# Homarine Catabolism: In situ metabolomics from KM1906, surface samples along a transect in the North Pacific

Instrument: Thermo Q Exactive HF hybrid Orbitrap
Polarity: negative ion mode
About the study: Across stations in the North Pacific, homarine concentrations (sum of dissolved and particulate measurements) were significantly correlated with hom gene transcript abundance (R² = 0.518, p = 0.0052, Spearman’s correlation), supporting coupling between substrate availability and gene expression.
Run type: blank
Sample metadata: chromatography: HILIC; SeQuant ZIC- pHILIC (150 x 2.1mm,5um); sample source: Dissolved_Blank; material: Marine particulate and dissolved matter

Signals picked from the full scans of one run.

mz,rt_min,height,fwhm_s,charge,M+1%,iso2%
116.079,20.28,4.6e4,7,-,-,-
135.044,20.28,3.5e4,7,-,-,-
93.019,20.30,6.3e4,8,-,-,-
204.913,20.31,9.3e4,69,-,-,-
458.840,20.31,8.2e4,39,-,-,-
244.906,20.31,7.4e4,35,-,-,-
174.962,20.31,6.4e4,9,-,-,-
237.124,20.33,7.7e4,7,-,-,-
322.886,20.33,6.6e4,25,-,-,-
220.936,20.33,4.3e4,4,-,-,-
61.998,20.34,2.4e5,112,-,-,-
394.851,20.34,5.9e4,8,-,-,-
78.966,20.34,4.4e4,6,-,-,-
94.029,20.36,1.2e5,7,-,-,-
268.925,20.36,1.1e5,19,-,-,-
233.924,20.36,9.0e4,77,-,-,-
72.992,20.36,7.8e4,12,-,-,-
234.921,20.36,7.3e4,40,-,-,-
158.943,20.36,6.8e4,14,-,-,-
154.062,20.36,6.3e4,16,-,-,-
108.039,20.36,6.0e4,16,-,-,-
420.855,20.38,6.3e4,16,-,-,-
124.051,20.39,2.8e5,7,-,-,-
123.055,20.39,2.5e5,31,-,-,-
108.019,20.39,2.3e5,6,-,-,-
161.046,20.39,1.8e5,4,-,-,-
99.019,20.39,1.7e5,26,-,-,-
111.019,20.39,1.6e5,32,-,-,-
212.018,20.39,1.3e5,30,-,-,-
151.050,20.39,8.8e4,27,-,-,-
188.057,20.39,8.5e4,6,-,-,-
137.046,20.39,8.5e4,11,-,-,-
165.041,20.39,8.0e4,8,-,-,-
135.030,20.39,7.7e4,30,-,-,-
160.062,20.39,7.2e4,28,-,-,-
112.039,20.39,5.7e4,10,-,-,-
115.003,20.39,5.4e4,20,-,-,-
142.040,20.39,5.4e4,9,-,-,-
133.051,20.41,2.7e5,22,-,-,-
173.046,20.41,1.3e5,8,-,-,-
190.073,20.41,1.3e5,8,-,-,-
201.078,20.41,1.0e5,7,-,-,-
225.089,20.41,6.2e4,23,-,-,-
314.887,20.42,6.9e4,15,-,-,-
123.793,20.42,4.6e4,36,-,-,-
134.972,20.44,2.1e5,180,-,-,-
103.039,20.44,4.6e4,9,-,-,-
193.073,20.45,1.1e5,31,-,-,-
246.930,20.45,6.4e4,21,-,-,-
113.023,20.45,5.6e4,6,-,-,-
498.831,20.45,5.5e4,7,-,-,-
135.944,20.47,2.2e5,48,-,-,-
135.035,20.47,5.1e4,14,-,-,-
63.961,20.48,5.2e4,6,-,-,-
235.121,20.50,6.5e4,71,-,-,-
77.968,20.50,4.9e4,9,-,-,-
211.912,20.52,2.8e5,12,-,-,-
212.235,20.52,2.7e5,12,-,-,-
155.946,20.52,1.3e5,30,-,-,-
72.992,20.52,6.8e4,13,-,-,-
109.941,20.52,4.7e4,7,-,-,-
165.019,20.52,4.0e4,7,-,-,-
227.058,20.53,1.8e5,33,-,-,-
133.059,20.53,9.9e4,21,-,-,-
118.941,20.53,7.0e4,15,-,-,-
380.863,20.53,6.9e4,12,-,-,-
174.947,20.53,6.4e4,12,-,-,-
151.062,20.53,5.9e4,6,-,-,-
113.060,20.53,5.5e4,6,-,-,-
178.933,20.53,5.3e4,7,-,-,-
212.241,20.55,1.2e5,11,-,-,-
280.904,20.55,5.2e4,9,-,-,-
61.970,20.56,9.7e4,15,-,-,-
98.035,20.56,8.9e4,29,-,-,-
104.024,20.56,7.6e4,11,-,-,-
162.030,20.56,5.6e4,10,-,-,-
141.066,20.56,5.4e4,21,-,-,-
119.061,20.58,5.8e4,11,-,-,-
172.007,20.58,5.0e4,21,-,-,-
108.056,20.59,1.0e5,15,-,-,-
205.073,20.59,5.9e4,11,-,-,-
87.019,20.59,5.8e4,25,-,-,-
222.926,20.59,5.5e4,7,-,-,-
314.887,20.59,5.2e4,11,-,-,-
107.043,20.61,2.5e5,16,-,-,-
90.009,20.61,1.8e5,7,-,-,-
198.078,20.61,1.4e5,7,-,-,-
164.046,20.61,1.3e5,9,-,-,-
89.013,20.61,9.9e4,16,-,-,-
200.057,20.61,6.9e4,7,-,-,-
96.987,20.61,6.7e4,22,-,-,-
92.032,20.61,6.3e4,8,-,-,-
204.089,20.61,6.2e4,12,-,-,-
142.040,20.61,5.4e4,9,-,-,-
165.041,20.61,4.9e4,10,-,-,-
146.055,20.61,4.9e4,7,-,-,-
210.078,20.61,4.5e4,9,-,-,-
157.086,20.62,6.5e4,11,-,-,-
158.944,20.62,6.2e4,7,-,-,-
203.093,20.62,5.6e4,12,-,-,-
